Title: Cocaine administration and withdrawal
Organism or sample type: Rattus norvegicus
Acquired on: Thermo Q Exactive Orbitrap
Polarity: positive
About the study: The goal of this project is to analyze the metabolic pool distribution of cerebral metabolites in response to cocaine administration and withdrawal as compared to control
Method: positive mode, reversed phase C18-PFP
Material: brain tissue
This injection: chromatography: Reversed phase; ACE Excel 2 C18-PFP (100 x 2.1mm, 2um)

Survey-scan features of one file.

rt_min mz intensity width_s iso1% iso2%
3.51 594.9 2.1e5 2 - -
3.51 594.0 1.5e5 3 - -
3.54 357.3 3.0e5 2 19 -
3.55 389.3 1.3e5 2 - -
3.58 764.4 1.3e5 3 - -
3.59 764.6 1.5e5 3 - -
3.60 204.2 1.3e5 3 - -
3.61 828.9 2.3e5 4 - -
3.62 379.3 3.7e5 2 8 -
3.62 920.8 1.7e5 2 38 -
3.62 828.7 1.4e5 3 24 -
3.64 145.2 1.3e5 20 - -
3.66 96.0 2.9e5 4 - -
3.67 401.4 4.6e5 2 13 -
3.68 186.1 1.9e5 13 - -
3.69 280.3 2.8e5 2 16 8
3.69 901.8 1.4e5 3 23 -
3.73 151.2 1.6e6 2 13 -
3.73 299.0 8.2e5 2 - -
3.73 167.0 7.0e5 2 - -
3.73 300.0 4.2e5 2 22 5
3.73 298.3 3.1e5 2 - -
3.73 168.1 2.5e5 2 - -
3.73 395.2 1.5e5 2 - -
3.73 182.9 1.4e5 2 - -
3.74 150.2 5.9e6 2 - -
3.74 181.9 5.5e5 2 - -
3.74 172.1 1.9e5 2 - -
3.74 423.3 1.7e5 2 - -
3.74 149.3 4.7e5 2 - -
3.74 916.6 2.8e5 2 24 -
3.77 180.1 7.6e5 3 - -
3.77 163.1 2.4e5 3 - -
3.78 445.4 3.5e5 2 11 -
3.79 848.8 1.6e5 2 47 -
3.80 897.3 2.2e5 2 - -
3.80 883.9 1.4e5 3 - -
3.80 899.4 1.4e5 3 69 -
3.82 243.1 3.9e5 2 17 5
3.82 171.2 2.0e6 3 11 -
